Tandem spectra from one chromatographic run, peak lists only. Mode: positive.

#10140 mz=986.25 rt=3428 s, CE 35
m/z (Th), Relative intensity
677.7139, 20
682.9185, 19
739.1536, 36
856.5405, 29
865.7485, 28
870.1136, 19
879.8783, 25
896.1520, 27
900.5298, 19
924.2413, 42
937.7339, 24
942.9700, 22
956.6346, 31
957.2701, 41
958.1608, 35
965.0715, 39
966.1477, 97
969.2836, 100

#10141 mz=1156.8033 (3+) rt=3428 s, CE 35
m/z (Th), Relative intensity
1261.2461, 34
1799.5099, 50
1876.7643, 37
1911.9259, 59
1917.8308, 35
1941.6008, 99
1952.9661, 40
1965.0863, 49
1965.7332, 73
1970.0848, 45
1975.7340, 64
1981.1910, 35
1984.8440, 60
1985.7555, 37
1992.9240, 34
1994.3923, 45
1998.7704, 74
1999.9573, 100

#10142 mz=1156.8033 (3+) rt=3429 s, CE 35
m/z (Th), Relative intensity
1130.4115, 17
1197.6049, 12
1236.1990, 17
1364.8414, 13
1818.0426, 12
1837.1237, 11
1929.6926, 23
1937.7128, 27
1941.8590, 18
1943.8435, 13
1965.7050, 16
1978.0309, 87
1979.7994, 12
1984.8572, 44
1987.0365, 24
1991.8938, 11
1993.4254, 100
1996.0092, 33

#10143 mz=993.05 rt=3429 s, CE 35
m/z (Th), Relative intensity
340.1501, 12
410.2280, 8
433.0603, 14
576.6340, 14
609.4656, 12
634.2776, 17
662.2762, 8
685.7150, 9
691.8104, 6
730.5842, 15
777.5123, 10
812.0194, 30
870.6510, 16
872.1918, 16
885.5079, 17
888.8654, 100
955.9182, 6
975.4290, 7

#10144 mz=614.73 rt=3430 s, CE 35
m/z (Th), Relative intensity
239.1391, 19
328.7747, 21
357.3797, 54
365.3474, 57
511.2319, 31
527.9043, 100
543.7141, 41
568.4914, 59
572.8329, 45
578.7579, 30
583.3061, 84
587.5228, 95
596.3630, 22
597.0728, 78

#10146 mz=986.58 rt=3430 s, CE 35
m/z (Th), Relative intensity
653.5228, 18
668.8750, 26
683.5011, 20
726.5201, 11
731.6381, 26
787.3077, 11
796.0178, 16
816.3340, 34
863.2018, 11
875.9723, 22
907.9615, 25
914.1771, 41
937.3051, 25
956.8120, 94
965.4744, 58
967.8824, 47
969.5608, 100
970.8469, 60

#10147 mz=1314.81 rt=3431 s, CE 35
m/z (Th), Relative intensity
847.5323, 6
993.0609, 12
1069.7418, 12
1083.6288, 18
1087.2743, 9
1094.7532, 12
1151.8025, 14
1163.0728, 6
1196.1982, 8
1214.8176, 7
1237.6665, 9
1239.2859, 4
1243.4315, 4
1269.5156, 12
1273.3613, 4
1286.1500, 8
1287.3899, 7
1296.1064, 100

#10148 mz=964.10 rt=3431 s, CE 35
m/z (Th), Relative intensity
465.2682, 16
550.9200, 79
800.1118, 45
813.8828, 54
827.0084, 25
830.6568, 38
911.9443, 12
914.7047, 97
926.1695, 82
926.7959, 32
937.7794, 100
939.2170, 18

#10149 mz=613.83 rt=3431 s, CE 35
m/z (Th), Relative intensity
336.6695, 13
427.3083, 40
451.0714, 23
457.1717, 46
469.4328, 22
525.2291, 47
534.1398, 42
539.0544, 28
555.9293, 28
585.2993, 16
595.3420, 74
596.6011, 100
605.3932, 89

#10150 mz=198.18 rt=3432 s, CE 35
m/z (Th), Relative intensity
68.8835, 27
82.9857, 100
85.9843, 15
93.0427, 57
95.0639, 34
96.9263, 94
100.0575, 50
106.9980, 61
108.9976, 24
114.0092, 26
121.0596, 45
123.0917, 14
128.0639, 25
138.1837, 12
139.0114, 17
156.9256, 37
162.9715, 41
180.2045, 42

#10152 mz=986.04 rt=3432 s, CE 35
m/z (Th), Relative intensity
548.0070, 18
672.3818, 23
677.2961, 28
690.2082, 19
711.8861, 45
730.9220, 29
743.9494, 33
786.5179, 51
788.2318, 39
857.7726, 28
876.0725, 18
915.4313, 28
921.9746, 32
925.0443, 55
953.7175, 56
964.9377, 39
967.5813, 89
969.5374, 100

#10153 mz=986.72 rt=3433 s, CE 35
m/z (Th), Relative intensity
826.1564, 20
857.7964, 25
863.8065, 77
870.7086, 23
871.3237, 18
874.3091, 14
894.9689, 34
917.8201, 56
919.1577, 30
936.0079, 67
936.9650, 25
944.4153, 36
947.0225, 61
954.8921, 59
956.9572, 100
969.2053, 76
970.6450, 26
977.1852, 17

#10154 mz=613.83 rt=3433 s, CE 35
m/z (Th), Relative intensity
297.2897, 18
381.0750, 15
425.1050, 25
427.1885, 36
433.3323, 75
475.1924, 58
484.4865, 56
486.3870, 28
513.5960, 47
515.0948, 29
531.9083, 40
542.1102, 17
552.9594, 37
559.8930, 20
577.0349, 32
595.3168, 15
596.2165, 79
605.1304, 100

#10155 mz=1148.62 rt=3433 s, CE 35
m/z (Th), Relative intensity
782.1224, 68
981.1094, 100
1025.8413, 30
1051.0176, 23
1129.6475, 19

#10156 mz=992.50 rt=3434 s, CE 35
m/z (Th), Relative intensity
470.9871, 11
492.3262, 10
559.4146, 89
674.8914, 29
738.1870, 20
744.0261, 100
902.5850, 47
909.8257, 10
913.3916, 13
945.8162, 57
950.4635, 15
961.1616, 52
963.8762, 17
968.9568, 17
976.2053, 19

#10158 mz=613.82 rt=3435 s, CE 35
m/z (Th), Relative intensity
297.2473, 75
310.2192, 75
413.0925, 38
442.7017, 100
455.7094, 53
473.2446, 85
474.3831, 30
486.0809, 32
492.5233, 16
499.4522, 50
515.1198, 62
538.3010, 28
550.6033, 54
553.2303, 31
555.4670, 92
567.4136, 33
595.9783, 44

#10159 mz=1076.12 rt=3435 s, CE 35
m/z (Th), Relative intensity
421.0371, 27
574.3734, 25
610.3534, 41
617.5195, 32
654.6518, 14
726.9584, 46
730.8682, 46
742.4772, 23
748.5006, 43
786.2291, 68
825.5306, 60
864.3947, 55
897.0352, 100
898.4453, 25
966.0668, 75
1035.0824, 28
1037.2188, 60
1053.1335, 35

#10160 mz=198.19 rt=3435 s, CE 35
m/z (Th), Relative intensity
68.9882, 17
81.0774, 40
82.9590, 56
85.8834, 25
92.8900, 13
95.0287, 18
97.0124, 100
106.9285, 40
111.0453, 36
114.0508, 13
120.9145, 55
122.8955, 13
134.9565, 29
138.1810, 24
139.0458, 34
156.8709, 23
162.0979, 12
180.2166, 21

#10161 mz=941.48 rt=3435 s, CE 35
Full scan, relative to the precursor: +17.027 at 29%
m/z (Th), Relative intensity
688.3224, 27
734.5721, 18
762.8378, 70
912.5984, 40
922.9487, 100

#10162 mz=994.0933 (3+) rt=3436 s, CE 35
m/z (Th), Relative intensity
1136.1229, 11
1910.1488, 23
1917.5485, 9
1934.8983, 9
1950.6903, 23
1952.4504, 18
1954.5836, 9
1955.3870, 29
1960.2189, 18
1961.8396, 15
1965.0258, 20
1966.4882, 100
1970.9506, 14
1976.3165, 41
1986.5939, 13
1988.8978, 18
1989.9628, 27
1992.0236, 41

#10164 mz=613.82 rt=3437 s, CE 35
m/z (Th), Relative intensity
258.1293, 93
452.4706, 47
484.1471, 17
488.2568, 28
553.1571, 14
565.4018, 63
572.5609, 66
575.1477, 82
577.5899, 100
595.1435, 62

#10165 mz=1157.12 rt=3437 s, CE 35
m/z (Th), Relative intensity
545.6224, 10
597.4508, 10
625.0518, 8
708.4579, 19
867.2234, 14
977.1371, 16
978.6483, 10
979.8979, 10
1053.0706, 8
1076.3049, 8
1084.7102, 15
1085.5460, 7
1095.6976, 9
1121.1672, 100
1123.5132, 13
1135.5450, 24
1136.7864, 46
1146.1798, 16

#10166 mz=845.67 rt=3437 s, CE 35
m/z (Th), Relative intensity
498.1518, 20
557.2110, 20
620.3303, 11
711.7302, 27
714.4675, 7
751.1620, 14
765.6950, 8
808.5641, 4
811.1494, 5
814.6983, 11
815.7587, 6
817.7332, 33
820.1203, 100

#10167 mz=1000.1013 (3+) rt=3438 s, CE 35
m/z (Th), Relative intensity
1859.8625, 15
1934.8860, 18
1939.2688, 12
1951.4288, 14
1956.3488, 14
1961.3075, 100
1966.1033, 17
1966.8220, 93
1968.7006, 36
1978.1542, 34
1981.1589, 23
1982.8093, 50
1983.9055, 52
1985.2704, 72
1988.4978, 15
1993.3070, 22
1997.4735, 37
1998.4840, 33

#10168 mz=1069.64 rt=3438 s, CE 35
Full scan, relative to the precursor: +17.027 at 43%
m/z (Th), Relative intensity
398.1006, 70
865.3171, 100

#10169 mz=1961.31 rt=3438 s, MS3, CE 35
m/z (Th), Relative intensity
1853.8513, 12
1867.2380, 66
1875.6785, 44
1894.2585, 28
1903.4258, 100
1908.5232, 34
1923.2522, 14
1928.1221, 48
1931.8245, 75
1933.1145, 18
1934.1240, 9
1936.8267, 31
1941.9160, 46
1943.4136, 14
1944.1980, 69
1948.6003, 13
1950.5613, 20
1958.8105, 10

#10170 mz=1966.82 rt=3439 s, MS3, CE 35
m/z (Th), Relative intensity
1714.0364, 5
1883.7363, 6
1898.8665, 4
1907.3191, 18
1914.0525, 11
1915.8250, 3
1919.5735, 9
1924.1101, 5
1925.9385, 4
1929.9314, 43
1932.2800, 7
1933.2014, 7
1946.7266, 4
1953.2251, 32
1955.4954, 100
1960.7603, 4
1962.0471, 6
1963.0847, 4

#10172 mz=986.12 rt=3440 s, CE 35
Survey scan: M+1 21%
m/z (Th), Relative intensity
548.5968, 21
615.2018, 7
631.7837, 18
682.5703, 11
726.3245, 12
742.4602, 27
754.3395, 25
785.9827, 9
792.2745, 18
857.6179, 11
896.7893, 11
897.5731, 7
947.1743, 17
959.9003, 29
965.3816, 100
967.1315, 16
969.5730, 48
983.2684, 11

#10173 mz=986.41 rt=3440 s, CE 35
m/z (Th), Relative intensity
478.9762, 7
567.6426, 12
574.6570, 14
639.5741, 6
712.4080, 13
719.0823, 24
849.2045, 8
856.5054, 34
857.8536, 10
864.6191, 29
868.1917, 31
929.6667, 66
933.9033, 10
935.2521, 43
954.0789, 27
969.4246, 100
971.5494, 18
980.2339, 8

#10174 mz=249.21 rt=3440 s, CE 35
m/z (Th), Relative intensity
114.1237, 5
172.8480, 100
174.9029, 10
192.9882, 4
221.0743, 5
231.0267, 10

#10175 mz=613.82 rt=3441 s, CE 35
m/z (Th), Relative intensity
369.9626, 48
433.0685, 100
475.5176, 31
509.2354, 20
515.3436, 34
523.0099, 39
525.7269, 86
537.3909, 58
539.3804, 26
576.7180, 22
596.9265, 39

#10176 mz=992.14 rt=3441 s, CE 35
m/z (Th), Relative intensity
507.5246, 21
659.6370, 16
709.3818, 12
788.1437, 56
804.7218, 14
819.7612, 20
844.9141, 31
884.3550, 20
912.8939, 20
933.4321, 21
940.3464, 12
947.1196, 100
963.0518, 61
964.0314, 12
965.6167, 32
973.4304, 60
974.4441, 54
975.8446, 14

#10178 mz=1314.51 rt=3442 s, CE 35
m/z (Th), Relative intensity
674.6134, 5
803.6486, 4
881.7972, 19
1035.7406, 20
1039.5696, 10
1074.2189, 9
1151.6643, 4
1197.1190, 9
1219.3783, 16
1262.4263, 68
1296.0323, 100
1301.3699, 7

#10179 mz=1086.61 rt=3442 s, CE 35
m/z (Th), Relative intensity
738.1119, 9
857.7670, 19
929.1127, 46
930.8411, 15
968.2769, 25
971.2000, 8
1052.5476, 100

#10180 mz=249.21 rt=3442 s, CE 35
m/z (Th), Relative intensity
116.8898, 5
172.9539, 100
174.8883, 11
191.0209, 3
193.0329, 4
202.9320, 5
207.1276, 3
231.1946, 19

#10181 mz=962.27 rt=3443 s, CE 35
m/z (Th), Relative intensity
486.1719, 100
918.4084, 58
944.6147, 24

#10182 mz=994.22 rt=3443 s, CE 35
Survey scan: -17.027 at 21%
m/z (Th), Relative intensity
312.2941, 13
475.6806, 16
479.0084, 29
492.4749, 85
625.5101, 23
718.4426, 15
766.2062, 24
821.7488, 18
834.1704, 42
838.3469, 46
856.9607, 38
874.2103, 52
877.6753, 21
922.1365, 16
931.6843, 14
955.9128, 18
975.3496, 100
982.3174, 45

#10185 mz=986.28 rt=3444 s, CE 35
m/z (Th), Relative intensity
577.2158, 28
653.8948, 35
677.7020, 41
725.6121, 69
742.4532, 44
856.4811, 61
865.3351, 37
870.3849, 32
879.6304, 25
915.2272, 32
921.5579, 41
941.3934, 100
957.6674, 42
958.8759, 67
965.6558, 64
966.5332, 51
969.2701, 35
973.0005, 35

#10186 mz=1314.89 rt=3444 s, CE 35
m/z (Th), Relative intensity
478.3994, 10
619.4952, 23
757.5546, 10
970.7462, 9
980.2716, 21
1083.6022, 100
1084.4810, 12
1151.7061, 11
1152.7632, 11
1218.1569, 26
1240.1650, 34
1249.9120, 13
1264.1268, 23
1282.7000, 47
1286.7799, 55
1288.8225, 41
1290.7812, 64
1296.3225, 58

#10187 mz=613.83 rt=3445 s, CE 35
m/z (Th), Relative intensity
317.2126, 24
326.1425, 26
472.4160, 100
506.4790, 32
594.9546, 33

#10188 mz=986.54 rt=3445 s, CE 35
m/z (Th), Relative intensity
440.9778, 13
547.8940, 22
577.3224, 8
634.0359, 60
725.6523, 24
748.5970, 21
779.7853, 15
865.3564, 47
867.2305, 14
870.5251, 100
885.3209, 23
886.5206, 12
959.1372, 26
970.8146, 40
972.1760, 11

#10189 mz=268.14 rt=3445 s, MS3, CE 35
m/z (Th), Relative intensity
212.0703, 100
252.1414, 7

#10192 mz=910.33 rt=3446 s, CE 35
m/z (Th), Relative intensity
243.7259, 9
565.9862, 7
628.1188, 10
666.1957, 56
694.7474, 50
738.6448, 100
753.3237, 5
786.6949, 5
855.9429, 13
862.6642, 7
873.1876, 12
888.8894, 64
891.5851, 52

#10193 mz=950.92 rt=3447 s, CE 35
m/z (Th), Relative intensity
537.8444, 31
621.6699, 16
658.3134, 18
715.5383, 24
719.4731, 27
746.5842, 29
754.1400, 28
773.8544, 94
850.6262, 33
852.8956, 36
878.4033, 15
882.9771, 41
883.7537, 100
888.1262, 24
904.6933, 61
923.0446, 8
927.5253, 82
932.6603, 51

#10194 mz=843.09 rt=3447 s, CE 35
m/z (Th), Relative intensity
286.1536, 100
387.0623, 26
474.9177, 22
492.8853, 19
653.2573, 43
742.5419, 14
760.4279, 43
788.0186, 54
808.8802, 22
821.4556, 79

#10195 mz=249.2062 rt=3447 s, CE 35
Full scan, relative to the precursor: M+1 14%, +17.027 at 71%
m/z (Th), Relative intensity
114.9901, 40
158.8513, 5
173.1402, 100
174.8692, 15
193.1793, 3
231.1143, 23
232.0738, 7

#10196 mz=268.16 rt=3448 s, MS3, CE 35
m/z (Th), Relative intensity
212.1436, 100
252.2093, 4

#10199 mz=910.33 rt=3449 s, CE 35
m/z (Th), Relative intensity
381.7071, 4
615.5073, 20
633.2770, 9
728.8497, 17
788.1218, 33
812.3535, 13
823.5579, 25
825.4419, 100
826.3736, 6
827.5608, 15
831.8427, 16
838.1921, 19
839.5273, 15
883.2859, 4
891.4940, 8
895.4577, 4

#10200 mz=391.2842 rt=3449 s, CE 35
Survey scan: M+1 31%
m/z (Th), Relative intensity
149.0868, 72
150.0742, 22
152.9424, 19
165.1790, 12
166.9712, 37
168.0110, 25
259.2224, 13
261.8574, 33
278.9373, 54
279.9864, 100
297.1039, 13
323.7998, 16
325.1409, 33
328.8878, 19
343.0038, 29
355.8330, 23
356.7682, 22
374.3754, 41

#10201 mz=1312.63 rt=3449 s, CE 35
m/z (Th), Relative intensity
1030.7965, 41
1112.0283, 100

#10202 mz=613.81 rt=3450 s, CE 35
m/z (Th), Relative intensity
303.0056, 9
328.8882, 8
425.4581, 7
458.0800, 32
463.8287, 25
481.5469, 9
507.6686, 15
525.8865, 15
550.2243, 25
585.0266, 36
591.0572, 7
595.4396, 100
596.3164, 14

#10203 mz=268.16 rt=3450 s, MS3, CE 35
m/z (Th), Relative intensity
212.0575, 100
252.0491, 6

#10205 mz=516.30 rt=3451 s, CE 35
m/z (Th), Relative intensity
232.0149, 4
413.6563, 13
480.1225, 29
481.3337, 13
498.4089, 100
499.0598, 7

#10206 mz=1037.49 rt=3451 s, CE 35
m/z (Th), Relative intensity
450.0441, 20
563.4779, 19
577.0266, 40
692.7668, 100
771.6070, 74
893.6483, 18
941.8142, 17
966.9175, 36
991.1899, 8
993.6622, 30
1022.3723, 8

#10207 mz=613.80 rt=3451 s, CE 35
m/z (Th), Relative intensity
343.1493, 90
437.4879, 59
454.3848, 42
508.3520, 100
520.8657, 52
541.2983, 72
556.3185, 93
567.2024, 25
590.7332, 41
592.4317, 85

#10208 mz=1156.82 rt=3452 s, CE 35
m/z (Th), Relative intensity
333.3378, 18
502.9021, 11
1072.6696, 8
1111.5371, 100
1112.9092, 36
1121.4663, 63
1142.7565, 30

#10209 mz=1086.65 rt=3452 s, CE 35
m/z (Th), Relative intensity
633.5671, 100
730.5862, 19

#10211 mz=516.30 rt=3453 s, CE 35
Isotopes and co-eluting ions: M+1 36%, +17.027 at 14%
m/z (Th), Relative intensity
253.1068, 55
414.1970, 39
428.4720, 34
442.0826, 100
449.1011, 49
462.2917, 18
480.4152, 75
498.1462, 80

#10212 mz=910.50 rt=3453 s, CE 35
m/z (Th), Relative intensity
329.8205, 18
395.4671, 5
563.4999, 10
610.1910, 34
625.1102, 6
658.5104, 8
737.4155, 45
739.5701, 19
744.0031, 7
749.7281, 32
757.6067, 9
848.6205, 25
856.4908, 43
864.5371, 5
869.6587, 100
873.7433, 20
884.6666, 26
899.5126, 14

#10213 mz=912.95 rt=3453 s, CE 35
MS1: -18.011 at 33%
m/z (Th), Relative intensity
363.1857, 61
544.0909, 8
571.5810, 11
620.6787, 17
630.3585, 23
658.6235, 11
666.3807, 23
707.2980, 6
788.2194, 49
822.0393, 34
823.7737, 21
827.3550, 12
851.7427, 100
868.7190, 57
894.7501, 51

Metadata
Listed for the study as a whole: food metagenome, blank sample
MS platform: LTQ-FT (Thermo Fisher Scientific)
Sample: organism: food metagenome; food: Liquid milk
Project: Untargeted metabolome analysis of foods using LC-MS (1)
